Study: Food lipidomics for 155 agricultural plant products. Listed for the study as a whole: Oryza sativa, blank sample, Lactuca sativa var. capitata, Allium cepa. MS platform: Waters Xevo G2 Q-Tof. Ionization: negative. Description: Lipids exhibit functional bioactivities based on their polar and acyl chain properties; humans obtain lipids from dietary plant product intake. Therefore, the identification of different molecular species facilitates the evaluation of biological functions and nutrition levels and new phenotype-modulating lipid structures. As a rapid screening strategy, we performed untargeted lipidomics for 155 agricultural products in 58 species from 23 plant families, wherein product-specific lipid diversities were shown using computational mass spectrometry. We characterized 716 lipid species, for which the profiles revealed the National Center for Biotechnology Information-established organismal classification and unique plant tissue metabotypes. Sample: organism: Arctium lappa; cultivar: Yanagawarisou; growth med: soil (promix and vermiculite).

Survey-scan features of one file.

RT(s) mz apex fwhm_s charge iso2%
99 739.430 1.6e2 3 - -
99 141.868 2.9e2 5 - -
99 132.868 2.6e2 6 - -
100 320.715 2.0e2 3 - -
100 189.858 3.6e2 3 - -
100 199.802 2.4e2 2 - -
100 353.092 2.2e2 3 - -
100 124.049 2.1e2 3 - -
100 257.818 2.0e2 4 - -
100 666.061 1.8e2 4 - -
101 197.806 5.4e2 3 - -
101 187.860 4.4e2 4 - -
101 195.811 4.0e2 2 - -
101 256.951 2.2e2 2 - -
101 929.470 1.5e2 2 - -
101 144.885 3.1e2 2 - -
101 303.940 1.7e2 2 - -
102 162.839 4.3e2 8 - -
102 136.049 1.7e2 3 - -
102 144.878 2.0e2 3 - -
103 564.329 4.4e2 5 - -
103 141.864 1.7e2 1 - -
103 261.895 3.9e2 1 - -
103 320.718 3.4e2 5 - -
103 143.866 2.1e2 1 - -
103 738.417 1.7e2 1 - -
103 121.038 1.6e2 3 - -
104 476.281 5.6e2 5 - -
104 695.469 3.0e2 2 - -
104 206.969 2.5e2 2 - -
104 322.708 1.8e2 3 - -
104 219.847 5.9e2 3 - -
104 210.949 2.9e2 2 - -
104 189.860 2.1e2 4 - -
105 257.824 2.6e2 3 - -
105 182.920 2.1e2 2 - -
105 252.994 2.0e2 2 - -
105 340.198 2.1e2 3 - -
106 164.833 1.8e2 3 - -
106 740.429 1.6e2 2 - -
106 769.446 4.6e2 2 - -
106 144.882 2.4e2 4 - -
106 182.925 2.0e2 5 - -
106 867.500 2.0e2 3 - -
106 837.490 1.8e2 4 - -
106 141.866 1.7e2 4 - -
106 106.042 2.2e2 3 - -
106 884.502 1.6e2 6 - -
107 646.121 3.0e2 3 - -
107 739.432 2.0e2 3 - -
107 875.451 3.1e2 3 - -
107 578.328 2.4e2 4 - -
107 141.872 2.2e2 3 - -
107 180.916 1.8e2 3 - -
108 786.430 4.3e2 4 - -
108 597.308 3.6e2 5 - -
108 195.812 3.2e2 3 - -
108 515.313 3.0e2 3 - -
108 562.323 5.5e2 4 - -
108 581.311 3.2e2 5 - -
108 257.822 2.4e2 3 - -
108 822.502 2.3e2 2 - -
109 164.834 4.2e2 3 - -
109 761.388 2.4e2 3 - -
110 219.850 5.5e2 4 - -
110 724.436 3.4e2 5 - -
110 189.857 3.0e2 2 - -
110 143.866 2.1e2 4 - -
110 759.415 4.6e2 5 - -
110 320.717 1.9e2 3 - -
111 759.403 3.9e2 4 - -
111 695.451 2.4e2 4 - -
111 760.402 3.3e2 5 - -
111 770.442 2.8e2 2 - -
111 699.373 2.1e2 3 - -
111 134.865 2.7e2 5 - -
111 865.498 1.6e2 3 - -
111 870.472 2.2e2 2 - -
111 787.421 2.2e2 2 - -
111 696.463 1.6e2 5 - -
112 219.842 5.7e2 2 - -
112 739.440 2.5e2 1 - -
112 614.237 1.9e2 2 - -
112 134.037 1.8e2 3 - -
112 322.716 3.3e2 2 - -
112 613.223 1.9e2 2 - -
112 353.085 1.9e2 1 - -
112 723.419 1.5e2 2 - -
112 221.838 3.0e2 2 - -
113 187.861 3.9e2 2 - -
113 160.842 4.8e2 4 - -
113 195.808 4.5e2 3 - -
113 298.997 4.4e2 3 - -
113 869.469 2.4e2 3 - -
113 693.446 2.2e2 7 - -
113 983.542 2.0e2 4 - -
114 784.407 4.0e2 3 - -
114 967.553 2.7e2 3 - -
114 486.290 2.6e2 1 - -
114 683.412 1.8e2 4 - -
114 770.424 1.7e2 2 - -
114 785.406 3.3e2 3 - -
114 785.424 2.9e2 2 - -
114 695.473 2.5e2 6 - -
114 263.879 1.6e2 2 - -
114 197.811 4.6e2 2 - -
115 219.846 4.8e2 4 - -
115 695.460 2.6e2 6 - -
115 865.491 2.2e2 3 - -
115 206.971 2.7e2 2 - -
115 132.867 2.0e2 6 - -
115 801.471 1.5e2 2 - -
115 768.421 4.9e2 3 - -
115 197.807 3.7e2 2 - -
116 721.411 5.2e2 2 - -
116 786.415 1.9e2 2 - -
116 671.464 5.8e2 2 - -
116 758.402 2.1e2 3 - -
116 189.859 1.8e2 2 - -
117 723.435 2.3e2 2 - -
117 901.456 1.6e2 3 - -
117 767.419 4.1e2 5 - -
117 785.412 2.7e2 2 - -
117 709.380 1.6e2 5 - -
117 144.881 1.8e2 3 - -
118 882.479 2.2e2 2 - -
118 759.397 3.1e2 2 - -
118 1019.534 2.0e2 3 - -
118 320.720 4.9e2 2 - -
118 784.398 4.5e2 2 - -
119 671.455 3.6e2 2 - -
119 757.395 3.6e2 3 - -
119 485.283 1.9e2 2 - -
119 721.410 4.1e2 3 - -
119 174.957 1.6e2 2 - -
120 189.855 4.1e2 1 - -
120 724.423 2.4e2 1 - -
120 132.868 1.7e2 5 - -
120 199.803 2.5e2 4 - -
120 180.922 1.9e2 3 - -
121 865.500 1.5e2 2 - -
121 485.278 2.6e2 1 - -
121 106.040 2.5e2 6 - -
121 255.821 1.6e2 2 - -
121 195.815 3.8e2 2 - -
121 257.820 1.8e2 2 - -
121 769.429 4.5e2 2 - -
121 771.447 2.1e2 3 - -
122 713.398 3.4e2 2 - -
122 863.498 2.4e2 2 - -
122 174.955 1.5e2 2 - -
122 162.839 3.6e2 5 - -
123 658.409 3.6e2 2 - -
123 781.430 2.8e2 2 1 -
123 725.409 2.2e2 2 - -
123 148.051 1.6e2 2 - -
123 693.439 2.4e2 2 - -
123 121.040 2.1e2 2 - -
123 968.473 2.1e2 3 - -
123 141.869 3.0e2 5 - -
123 142.883 1.9e2 1 - -
123 199.806 2.4e2 2 - -
124 160.843 3.8e2 7 - -
124 703.355 2.2e2 2 - -
124 907.467 2.1e2 3 - -
124 932.473 1.9e2 3 - -
124 869.497 4.9e2 3 - -
124 437.321 3.7e2 1 - -
124 180.842 5.9e2 2 - -
124 168.991 1.7e2 2 - -
124 693.448 5.2e2 1 - -
124 695.463 4.8e2 2 - -
124 671.472 3.8e2 3 - -
124 182.837 1.5e2 3 - -
125 219.845 5.0e2 7 - -
125 781.418 3.3e2 2 - -
125 206.973 1.8e2 3 - -
125 148.053 1.5e2 1 - -
125 137.006 3.0e2 2 - -
125 771.398 1.8e2 2 - -
125 257.823 1.6e2 2 - -
126 180.838 6.8e2 4 - -
126 187.859 3.3e2 2 - -
126 221.841 4.5e2 4 - -
126 696.475 3.0e2 1 - -
126 136.052 1.8e2 3 - -
127 693.447 3.2e2 3 - -
127 815.469 2.1e2 2 - -
127 918.483 1.8e2 2 - -
127 162.840 5.5e2 2 - -
127 134.865 1.9e2 3 - -
127 869.479 5.1e2 4 - -
127 674.397 1.8e2 2 - -
127 655.211 1.6e2 2 - -
127 320.715 3.3e2 7 - -
127 858.470 2.1e2 2 - -
127 210.948 1.7e2 2 - -
127 907.478 1.5e2 3 - -
128 770.443 2.8e2 2 - -
128 768.446 2.8e2 3 - -
128 842.489 4.5e2 2 - -
128 789.460 2.4e2 2 - -
128 870.489 2.0e2 3 - -
128 859.473 2.0e2 4 - -
128 885.497 1.8e2 2 - -
128 771.433 2.2e2 5 - -
128 903.469 1.8e2 3 - -
128 174.952 1.6e2 2 - -
128 868.512 6.4e2 1 - -
128 769.435 5.1e2 4 - -
128 857.480 4.0e2 2 - -
128 199.802 3.1e2 3 - -
128 820.502 2.2e2 4 - -
128 663.441 1.7e2 2 - -
129 197.807 6.4e2 10 - -
129 839.469 2.8e2 2 - -
129 601.340 1.5e2 4 - -
129 803.480 5.6e2 3 1 -
129 195.812 4.5e2 4 - -
129 695.466 4.1e2 3 - -
129 884.483 3.8e2 2 - -
129 656.396 2.5e2 3 - -
129 124.051 3.5e2 5 - -
129 866.502 3.4e2 5 - -
129 882.493 2.4e2 4 - -
129 850.507 2.1e2 4 - -
129 624.392 1.7e2 3 - -
129 709.425 1.6e2 5 - -
130 627.363 2.4e2 3 - -
131 600.346 4.3e2 4 - -
131 760.303 1.6e2 4 - -
131 662.339 4.4e2 5 - -
132 857.462 4.0e2 2 - -
132 669.451 1.7e2 3 - -
132 602.346 1.7e2 5 - -
132 109.035 3.6e2 3 - -
132 182.838 2.3e2 3 - -
132 106.041 2.8e2 3 - -
133 749.422 2.3e2 2 1 90
133 601.358 2.0e2 2 - -
133 723.425 3.0e2 4 - -
133 867.471 1.7e2 3 - -
133 401.086 3.9e2 2 1 -
133 631.397 2.3e2 1 - -
133 141.864 3.5e2 1 - -
133 627.350 2.5e2 2 - -
133 132.871 2.4e2 2 - -
134 162.840 3.9e2 5 - -
134 868.506 2.2e2 3 - -
134 819.475 2.7e2 2 - -
134 180.840 6.9e2 7 - -
134 219.845 4.8e2 3 - -
134 199.806 3.4e2 4 - -
134 694.454 1.9e2 3 - -
134 299.006 1.6e2 2 - -
135 134.037 2.4e2 1 - -
135 707.441 1.7e2 2 - -
135 671.461 5.8e2 11 - -
135 785.463 4.4e2 3 - -
135 144.880 2.7e2 1 - -
135 861.489 2.1e2 2 - -
135 857.481 1.9e2 1 - -
135 197.809 4.7e2 4 - -
135 141.870 2.6e2 2 - -
135 775.449 1.7e2 3 - -
135 761.401 2.7e2 2 - -
135 480.126 2.7e2 1 - -
136 695.466 5.9e2 7 1 -
136 1013.539 1.6e2 3 - -
136 514.119 3.1e2 3 - -
136 136.052 1.6e2 2 - -
136 397.234 4.4e2 2 - -
136 478.132 3.3e2 3 - -
136 741.433 2.5e2 2 - -
136 123.055 2.0e2 7 - -
136 164.832 1.5e2 2 - -
136 693.442 3.1e2 9 - -
137 696.453 3.2e2 2 - -
137 187.860 2.8e2 4 - -
137 855.471 1.9e2 1 - -
137 162.840 4.5e2 2 - -
137 134.862 2.8e2 2 - -
137 1013.559 2.5e2 4 - -
137 106.040 2.0e2 3 - -
137 255.825 2.0e2 2 - -
138 219.844 3.6e2 2 - -
138 170.888 2.1e2 2 - -
138 144.878 3.1e2 4 - -
138 353.095 1.7e2 3 - -
138 210.946 1.6e2 3 - -
138 219.848 3.7e2 3 - -
138 148.047 1.6e2 1 - -
139 195.809 5.2e2 3 - -
139 806.393 4.0e2 3 - -
139 792.451 2.9e2 3 - -
140 793.434 1.9e2 5 - -
140 870.267 1.7e2 2 - -
141 676.419 6.7e2 5 - -
141 799.476 1.9e2 3 - -
141 767.431 1.5e2 5 - -
141 805.402 6.7e2 4 - -
141 221.847 3.2e2 3 - -
141 455.355 2.9e2 1 - -
141 672.456 2.6e2 2 - -
141 849.486 2.0e2 6 - -
141 707.435 5.7e2 7 - -
141 967.554 3.1e2 3 - -
142 195.813 4.4e2 11 - -
142 708.420 2.9e2 2 - -
142 792.430 1.9e2 3 - -
142 160.842 6.1e2 9 - -
142 162.837 4.9e2 6 - -
142 322.710 3.6e2 1 - -
142 109.042 5.5e2 3 - -
142 221.842 5.2e2 3 - -
142 257.819 2.0e2 5 - -
142 141.868 1.7e2 4 - -
143 162.840 4.4e2 7 - -
143 968.572 2.8e2 3 - -
143 708.440 2.4e2 5 - -
143 255.822 3.8e2 4 - -
143 758.409 2.4e2 3 - -
144 817.405 3.8e2 2 - -
144 756.417 6.6e2 4 - -
144 774.455 3.6e2 2 - -
144 1014.548 1.5e2 3 - -
144 671.467 4.7e2 4 - -
144 219.843 4.7e2 4 - -
144 320.718 3.0e2 3 - -
144 983.558 2.9e2 5 - -
144 189.857 2.2e2 3 - -
145 871.492 5.2e2 2 - -
145 662.404 3.3e2 4 - -
145 139.006 2.0e2 3 - -
145 771.436 1.8e2 2 - -
145 851.462 4.3e2 4 - -
145 775.459 2.3e2 2 - -
145 636.384 2.8e2 1 - -
145 144.880 2.4e2 7 - -
146 109.038 6.8e2 3 - -
146 967.546 5.1e2 4 - -
146 789.465 3.9e2 2 - -
146 779.455 1.6e2 3 - -
146 610.384 3.3e2 4 - -
146 696.476 2.7e2 2 - -
146 847.490 2.6e2 2 - -
146 455.276 6.3e2 2 - -
146 637.385 4.8e2 3 - -
146 219.846 4.7e2 1 - -
146 855.477 4.0e2 1 - -
146 610.367 3.5e2 2 - -
146 783.470 2.6e2 2 - -
146 693.442 2.6e2 3 - -
147 695.464 6.0e2 4 - -
147 671.460 3.2e2 3 - -
147 758.457 2.0e2 2 - -
147 1030.557 2.8e2 2 - -
147 854.476 6.7e2 4 - -
147 869.452 2.6e2 2 - -
147 672.468 2.2e2 2 - -
148 851.496 4.1e2 2 - -
148 121.040 1.9e2 3 - -
148 773.459 3.0e2 3 - -
148 849.500 2.1e2 4 - -
148 160.841 3.8e2 7 - -
148 187.859 3.0e2 2 - -
148 847.474 5.3e2 4 - -
148 124.047 1.9e2 1 - -
149 696.463 3.5e2 2 - -
149 144.884 2.0e2 2 - -
149 322.721 2.3e2 2 - -
149 893.506 3.5e2 2 - -
149 789.448 2.0e2 2 - -
149 134.864 1.6e2 1 - -
149 490.119 1.5e2 2 - -
150 106.040 1.8e2 3 - -
150 142.884 1.8e2 3 - -
150 425.280 2.0e2 2 - -
150 845.451 1.9e2 2 - -
150 760.251 2.2e2 2 1 -
150 195.811 5.8e2 2 - -
150 762.251 2.5e2 3 - -
150 647.412 1.8e2 4 - -
150 187.855 1.6e2 3 - -
151 134.865 1.7e2 1 - -
151 847.488 4.9e2 5 - -
151 426.269 2.2e2 1 - -
151 841.484 5.7e2 3 1 -
151 197.809 4.5e2 3 - -
151 199.804 3.5e2 1 - -
151 805.504 3.8e2 2 - -
151 123.057 2.8e2 3 - -
152 671.460 5.0e2 3 - -
152 144.880 2.0e2 2 - -
152 903.476 1.8e2 3 - -
152 100.932 1.6e2 2 - -
152 664.419 6.8e2 2 - -
152 694.446 5.0e2 1 - -
152 771.433 1.9e2 2 - -
152 638.394 1.9e2 2 - -
